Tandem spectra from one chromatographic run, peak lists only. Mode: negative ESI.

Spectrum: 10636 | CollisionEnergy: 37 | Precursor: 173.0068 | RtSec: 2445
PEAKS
75.0088[100]
154.9476[25]

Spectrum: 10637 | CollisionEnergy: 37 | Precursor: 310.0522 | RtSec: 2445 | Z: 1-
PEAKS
50.3849[52]
64.5329[53]
97.5112[59]
102.0558[100]
117.2253[55]
153.3010[51]
174.0771[58]
308.2542[60]

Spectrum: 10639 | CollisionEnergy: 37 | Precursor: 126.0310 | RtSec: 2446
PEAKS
52.7718[22]
55.7605[21]
68.2233[22]
71.6845[100]
81.0302[27]
87.1748[22]
101.3062[24]
103.4086[22]
126.0313[49]

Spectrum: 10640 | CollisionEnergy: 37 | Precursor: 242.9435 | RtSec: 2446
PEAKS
50.2921[7]
56.6551[7]
59.7910[8]
118.9663[11]
119.3008[8]
131.2335[7]
142.3309[7]
146.9615[66]
174.9564[100]

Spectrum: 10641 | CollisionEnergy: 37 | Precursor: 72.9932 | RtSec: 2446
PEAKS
68.7090[100]
72.9928[100]

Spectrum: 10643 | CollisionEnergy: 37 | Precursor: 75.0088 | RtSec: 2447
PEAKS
72.9931[7]
75.0088[100]

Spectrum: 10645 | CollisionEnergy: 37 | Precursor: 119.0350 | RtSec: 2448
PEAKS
53.4799[70]
54.5568[56]
60.5606[51]
72.9930[95]
73.3032[55]
119.0355[100]

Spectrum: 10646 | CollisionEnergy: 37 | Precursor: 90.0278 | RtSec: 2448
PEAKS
69.9995[67]
90.0281[100]

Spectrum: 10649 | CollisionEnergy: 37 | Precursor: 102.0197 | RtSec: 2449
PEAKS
54.6724[24]
61.0679[24]
71.2107[46]
71.2143[100]

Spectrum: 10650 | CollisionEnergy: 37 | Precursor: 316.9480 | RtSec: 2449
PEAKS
100.3666[13]
110.5724[12]
112.9857[84]
126.9053[100]

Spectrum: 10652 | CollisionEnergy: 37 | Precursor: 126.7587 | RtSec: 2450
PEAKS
126.9052[100]

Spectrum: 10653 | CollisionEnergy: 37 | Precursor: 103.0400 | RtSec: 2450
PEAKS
65.0977[100]
73.1008[92]

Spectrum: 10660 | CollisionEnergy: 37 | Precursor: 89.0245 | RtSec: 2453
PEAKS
51.5548[2]
57.4751[2]
60.4635[2]
71.0139[4]
71.2042[10]
87.0087[2]
89.0245[100]

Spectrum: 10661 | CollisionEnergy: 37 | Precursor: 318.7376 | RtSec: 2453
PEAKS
52.4854[4]
53.7865[4]
58.6326[4]
61.2032[4]
71.7020[4]
72.3080[8]
124.3048[4]
126.9049[29]
135.0356[5]
318.7379[100]

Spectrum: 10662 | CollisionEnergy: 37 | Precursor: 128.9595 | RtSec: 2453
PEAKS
51.3987[88]
71.6179[95]
90.3044[100]

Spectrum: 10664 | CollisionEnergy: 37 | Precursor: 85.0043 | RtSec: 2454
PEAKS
54.4118[5]
54.5301[5]
60.1556[6]
72.1474[10]
85.0044[100]

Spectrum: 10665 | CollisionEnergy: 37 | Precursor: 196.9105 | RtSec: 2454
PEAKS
55.8903[3]
126.9050[100]
187.0869[3]
196.9111[21]

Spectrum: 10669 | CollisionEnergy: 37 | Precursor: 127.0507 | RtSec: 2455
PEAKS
126.9050[100]

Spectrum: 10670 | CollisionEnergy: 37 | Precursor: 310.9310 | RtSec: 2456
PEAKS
50.9787[14]
118.9663[18]
126.0034[18]
146.9616[29]
174.9562[100]
180.9030[15]
297.8281[16]
301.8464[17]

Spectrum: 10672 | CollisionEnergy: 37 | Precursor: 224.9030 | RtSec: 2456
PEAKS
126.9050[100]
224.9032[4]

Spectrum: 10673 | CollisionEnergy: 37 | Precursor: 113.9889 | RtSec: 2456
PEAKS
59.6252[87]
65.4261[88]
79.2231[100]
82.8061[100]
100.8942[81]

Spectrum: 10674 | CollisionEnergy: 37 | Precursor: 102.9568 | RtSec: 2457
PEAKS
56.6189[85]
58.6078[86]
82.0980[95]
83.7542[91]
89.3322[100]

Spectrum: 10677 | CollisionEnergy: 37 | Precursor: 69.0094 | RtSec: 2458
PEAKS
68.9958[13]
69.0094[100]

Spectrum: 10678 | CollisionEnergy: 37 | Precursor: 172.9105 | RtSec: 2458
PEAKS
75.0088[100]
154.9476[30]

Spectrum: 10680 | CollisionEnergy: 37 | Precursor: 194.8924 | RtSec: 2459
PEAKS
126.9051[100]
194.8929[4]

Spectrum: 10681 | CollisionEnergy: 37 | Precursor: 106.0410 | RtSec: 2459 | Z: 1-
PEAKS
69.3426[14]
70.1796[14]
106.0411[100]

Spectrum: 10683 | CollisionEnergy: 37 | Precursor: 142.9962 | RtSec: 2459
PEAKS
62.9905[5]
75.0087[100]
105.9682[5]

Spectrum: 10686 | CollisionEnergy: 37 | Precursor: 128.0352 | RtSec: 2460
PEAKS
61.6450[13]
65.5498[15]
72.3221[28]
80.2021[12]
128.0356[100]

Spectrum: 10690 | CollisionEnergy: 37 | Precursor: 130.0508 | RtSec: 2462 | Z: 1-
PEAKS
55.8005[87]
61.5786[93]
71.1385[89]
77.2652[100]
103.4778[95]
125.8240[98]

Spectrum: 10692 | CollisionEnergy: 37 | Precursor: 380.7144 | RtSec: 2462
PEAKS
126.9051[100]
198.1653[2]
269.4559[2]
324.5034[2]
373.6328[2]
380.7163[13]

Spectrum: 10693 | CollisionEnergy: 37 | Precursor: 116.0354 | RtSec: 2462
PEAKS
50.2665[48]
50.3537[52]
58.4563[53]
74.3252[53]
86.6560[56]
89.0146[100]
93.3188[65]
116.0351[82]

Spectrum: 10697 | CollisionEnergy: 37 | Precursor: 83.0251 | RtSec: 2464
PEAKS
51.3679[8]
73.9044[8]
75.0556[8]
83.0250[100]

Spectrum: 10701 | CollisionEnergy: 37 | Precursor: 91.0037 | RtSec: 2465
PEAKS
56.1867[100]
73.4397[100]

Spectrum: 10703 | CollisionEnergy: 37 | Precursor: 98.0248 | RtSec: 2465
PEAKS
50.2890[100]
59.1939[93]
65.3936[98]
66.0444[93]
89.0238[94]

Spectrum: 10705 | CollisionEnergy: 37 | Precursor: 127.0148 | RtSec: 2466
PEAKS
126.9052[100]

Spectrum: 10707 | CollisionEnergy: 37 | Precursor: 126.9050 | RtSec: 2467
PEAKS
126.9051[100]

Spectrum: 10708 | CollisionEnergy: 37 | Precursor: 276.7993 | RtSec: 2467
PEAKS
126.9051[100]
276.7997[76]

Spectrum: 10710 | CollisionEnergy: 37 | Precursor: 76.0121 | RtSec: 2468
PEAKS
66.2075[17]
67.0024[19]
71.6361[80]
76.0123[100]

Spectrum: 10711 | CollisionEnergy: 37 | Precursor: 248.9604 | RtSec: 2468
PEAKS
72.9446[13]
82.5019[10]
95.7997[11]
112.9854[100]
131.0472[11]

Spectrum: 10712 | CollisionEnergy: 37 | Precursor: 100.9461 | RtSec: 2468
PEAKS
55.7879[7]
71.1634[7]
90.3955[6]
100.9462[100]

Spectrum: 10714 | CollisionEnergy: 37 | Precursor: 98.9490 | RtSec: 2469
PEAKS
72.3669[3]
90.6857[2]
98.9491[100]

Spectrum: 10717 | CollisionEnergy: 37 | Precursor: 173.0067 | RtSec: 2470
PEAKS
72.0243[3]
75.0087[100]
154.9476[30]

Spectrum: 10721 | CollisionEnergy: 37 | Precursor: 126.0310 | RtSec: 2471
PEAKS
50.9793[24]
60.4417[24]
71.6816[30]
71.6851[100]
126.0308[43]

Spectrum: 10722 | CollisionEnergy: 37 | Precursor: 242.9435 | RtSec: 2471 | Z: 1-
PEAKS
58.9591[6]
118.9669[8]
146.9615[47]
174.9562[100]

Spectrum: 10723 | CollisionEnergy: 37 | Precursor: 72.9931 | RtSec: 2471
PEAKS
53.1259[93]
72.9933[100]

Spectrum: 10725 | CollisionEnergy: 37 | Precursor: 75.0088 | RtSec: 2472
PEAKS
72.9930[7]
75.0087[100]

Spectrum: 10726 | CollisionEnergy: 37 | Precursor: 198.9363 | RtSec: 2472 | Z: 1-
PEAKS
98.9568[44]
114.9516[82]
142.9462[100]
144.1709[20]
178.8475[22]

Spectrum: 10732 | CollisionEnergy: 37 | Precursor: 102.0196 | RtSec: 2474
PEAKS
57.4591[21]
62.5139[22]
65.9747[19]
71.2144[100]
72.6099[20]
77.3254[20]
97.3832[25]

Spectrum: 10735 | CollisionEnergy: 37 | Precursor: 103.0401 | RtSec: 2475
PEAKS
72.8826[100]
85.3293[61]
88.7731[64]
100.2468[62]
103.0402[93]

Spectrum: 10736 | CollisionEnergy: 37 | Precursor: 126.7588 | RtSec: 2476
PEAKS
126.9052[100]

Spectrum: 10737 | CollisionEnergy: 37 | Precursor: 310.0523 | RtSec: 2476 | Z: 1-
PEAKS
77.6546[82]
155.3399[100]
170.0444[93]

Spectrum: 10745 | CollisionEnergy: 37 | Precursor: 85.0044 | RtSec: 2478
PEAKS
60.0625[6]
71.2047[38]
85.0043[100]

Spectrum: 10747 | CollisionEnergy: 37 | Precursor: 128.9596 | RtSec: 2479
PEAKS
74.8954[91]
75.7990[99]
81.6110[100]
85.8046[90]
93.5130[92]

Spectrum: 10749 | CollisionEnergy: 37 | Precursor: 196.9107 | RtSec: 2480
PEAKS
84.0074[4]
126.9051[100]
131.9864[3]
196.9107[5]

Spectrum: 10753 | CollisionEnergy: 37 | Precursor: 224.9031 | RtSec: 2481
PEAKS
126.9052[100]
224.9033[4]

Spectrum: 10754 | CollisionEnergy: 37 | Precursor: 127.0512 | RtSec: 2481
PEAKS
126.9052[100]
127.0497[1]

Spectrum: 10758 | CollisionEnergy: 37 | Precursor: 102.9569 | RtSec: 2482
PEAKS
57.0344[100]
95.0092[95]

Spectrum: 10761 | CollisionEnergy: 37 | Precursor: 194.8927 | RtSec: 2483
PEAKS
71.2430[5]
126.9051[100]
194.8928[4]

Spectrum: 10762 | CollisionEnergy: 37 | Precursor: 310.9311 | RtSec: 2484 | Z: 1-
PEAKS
59.5934[11]
64.6826[9]
76.3335[10]
82.2376[11]
104.5624[14]
146.9615[18]
174.9559[100]
180.0120[13]
279.4683[11]

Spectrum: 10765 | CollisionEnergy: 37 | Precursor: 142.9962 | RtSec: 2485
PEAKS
72.5441[7]
75.0087[100]
89.0537[5]

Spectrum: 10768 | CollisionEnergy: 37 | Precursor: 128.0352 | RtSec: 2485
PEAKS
55.7848[10]
60.8810[10]
70.4398[9]
72.3214[11]
88.4840[8]
128.0355[100]

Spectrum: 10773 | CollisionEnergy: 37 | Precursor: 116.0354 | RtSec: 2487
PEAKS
70.9442[41]
70.9484[100]
90.6241[19]
97.3835[35]

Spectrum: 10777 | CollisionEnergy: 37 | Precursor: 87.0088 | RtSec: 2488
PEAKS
56.9331[99]
58.9686[100]
60.6546[100]

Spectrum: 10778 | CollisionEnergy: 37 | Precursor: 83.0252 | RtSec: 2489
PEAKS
52.4681[8]
68.9776[8]
78.3223[8]
80.9534[8]
83.0251[100]

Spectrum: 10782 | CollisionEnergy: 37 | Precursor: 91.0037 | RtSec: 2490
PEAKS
53.4477[83]
59.2042[94]
73.2273[100]

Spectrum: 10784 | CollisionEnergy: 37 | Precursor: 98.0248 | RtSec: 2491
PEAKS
59.9145[100]
65.7298[88]
67.6734[94]
76.0761[95]

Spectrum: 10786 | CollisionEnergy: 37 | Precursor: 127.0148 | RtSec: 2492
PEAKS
126.9051[100]

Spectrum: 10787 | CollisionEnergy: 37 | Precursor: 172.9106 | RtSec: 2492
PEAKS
75.0088[100]
111.0818[2]
154.9476[29]

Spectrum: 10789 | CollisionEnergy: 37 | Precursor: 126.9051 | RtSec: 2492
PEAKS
126.9051[100]

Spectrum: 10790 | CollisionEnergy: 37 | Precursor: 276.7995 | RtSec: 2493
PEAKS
126.9051[100]
276.7994[89]

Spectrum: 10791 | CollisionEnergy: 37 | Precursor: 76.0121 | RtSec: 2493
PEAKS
55.2482[14]
59.3007[13]
72.4628[14]
73.0350[16]
76.0123[100]

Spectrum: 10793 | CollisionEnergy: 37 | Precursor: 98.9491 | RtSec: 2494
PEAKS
51.6413[2]
65.1509[2]
69.3486[2]
71.6331[3]
71.6365[6]
82.9541[2]
84.0339[2]
94.7132[2]
98.9491[100]

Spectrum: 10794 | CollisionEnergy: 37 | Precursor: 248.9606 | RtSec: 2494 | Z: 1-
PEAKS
89.0516[10]
112.9857[100]
221.0884[9]
221.1662[8]

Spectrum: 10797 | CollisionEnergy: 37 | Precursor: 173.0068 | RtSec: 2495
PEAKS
60.4643[2]
72.3637[2]
75.0088[100]
154.9476[37]

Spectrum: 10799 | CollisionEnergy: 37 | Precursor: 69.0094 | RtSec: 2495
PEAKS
64.4999[11]
69.0096[100]

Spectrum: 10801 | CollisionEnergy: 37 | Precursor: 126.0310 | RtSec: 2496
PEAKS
67.4292[46]
72.0238[87]
96.7398[45]
126.0309[100]

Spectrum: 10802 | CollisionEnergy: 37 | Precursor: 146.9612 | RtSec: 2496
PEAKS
51.3998[82]
61.0468[76]
66.4408[100]
69.3230[74]
73.9280[70]
77.9316[80]
79.6066[74]
84.2419[83]
97.4207[77]
98.1855[78]
100.3398[78]
103.6238[84]

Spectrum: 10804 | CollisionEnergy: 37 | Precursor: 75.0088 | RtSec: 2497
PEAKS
71.6848[1]
72.9931[8]
75.0088[100]

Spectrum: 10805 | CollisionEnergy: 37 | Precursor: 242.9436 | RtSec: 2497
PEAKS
80.9400[4]
118.9665[7]
146.9610[58]
174.9561[100]

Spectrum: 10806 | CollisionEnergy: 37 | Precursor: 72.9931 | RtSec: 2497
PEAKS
71.3410[60]
72.9932[100]

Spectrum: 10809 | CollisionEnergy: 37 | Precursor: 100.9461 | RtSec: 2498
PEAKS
53.6483[9]
73.3658[9]
85.2817[9]
86.5139[10]
89.8856[11]
98.4295[9]
100.9464[100]

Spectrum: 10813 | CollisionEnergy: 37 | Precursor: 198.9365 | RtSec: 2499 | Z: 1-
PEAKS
57.3371[55]
61.1316[63]
76.5019[39]
92.2404[41]
98.9568[100]
99.7223[42]
114.9519[97]
142.9470[94]
181.5072[46]

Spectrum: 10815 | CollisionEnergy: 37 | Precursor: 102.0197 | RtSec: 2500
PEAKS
61.3055[24]
71.2102[49]
71.2143[100]
88.8981[27]
92.5384[24]

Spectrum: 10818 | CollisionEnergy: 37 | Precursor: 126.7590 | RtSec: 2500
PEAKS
126.9052[100]

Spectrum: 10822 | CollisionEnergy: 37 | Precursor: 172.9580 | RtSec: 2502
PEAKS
75.0088[100]
154.9476[35]

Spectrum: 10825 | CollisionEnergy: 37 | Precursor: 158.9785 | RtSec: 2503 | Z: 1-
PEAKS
98.1369[23]
102.9887[40]
130.9835[100]
132.0322[29]

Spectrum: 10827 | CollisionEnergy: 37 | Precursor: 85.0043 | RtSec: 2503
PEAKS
51.5128[6]
52.3146[5]
58.0603[5]
59.1662[5]
62.4676[6]
70.7040[6]
71.1831[5]
71.2040[32]
85.0046[100]

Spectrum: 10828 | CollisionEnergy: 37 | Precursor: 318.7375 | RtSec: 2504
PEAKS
126.9050[22]
160.8350[5]
259.8247[4]
318.7381[100]

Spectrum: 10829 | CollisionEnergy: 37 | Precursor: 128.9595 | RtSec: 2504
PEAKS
66.8183[76]
69.7663[74]
84.1238[75]
92.1296[82]
95.4970[82]
102.9622[78]
108.7981[81]
118.6263[89]
121.0451[100]

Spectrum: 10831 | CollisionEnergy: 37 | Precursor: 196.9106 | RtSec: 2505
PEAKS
50.1919[4]
52.4487[4]
58.8206[5]
126.9050[100]
153.8409[5]
196.9109[12]

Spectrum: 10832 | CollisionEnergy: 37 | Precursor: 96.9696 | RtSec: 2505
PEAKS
77.0956[8]
78.9590[100]
82.2148[8]
89.2549[8]

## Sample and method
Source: Mus musculus
Instrument: Thermo Q Exactive Plus Orbitrap
Material: primary hepatocytes
Treatment: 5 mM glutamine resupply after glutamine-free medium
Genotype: GLS2 knockout
Time: 60 min after glutamine
Sample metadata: chromatography: Other; HILICpak VT50 2D column (150 mm x 2.0 mm, 5 µm particle size, Shodex, Japan)
Project: GLS2KO vs WT mouse hepatocytes
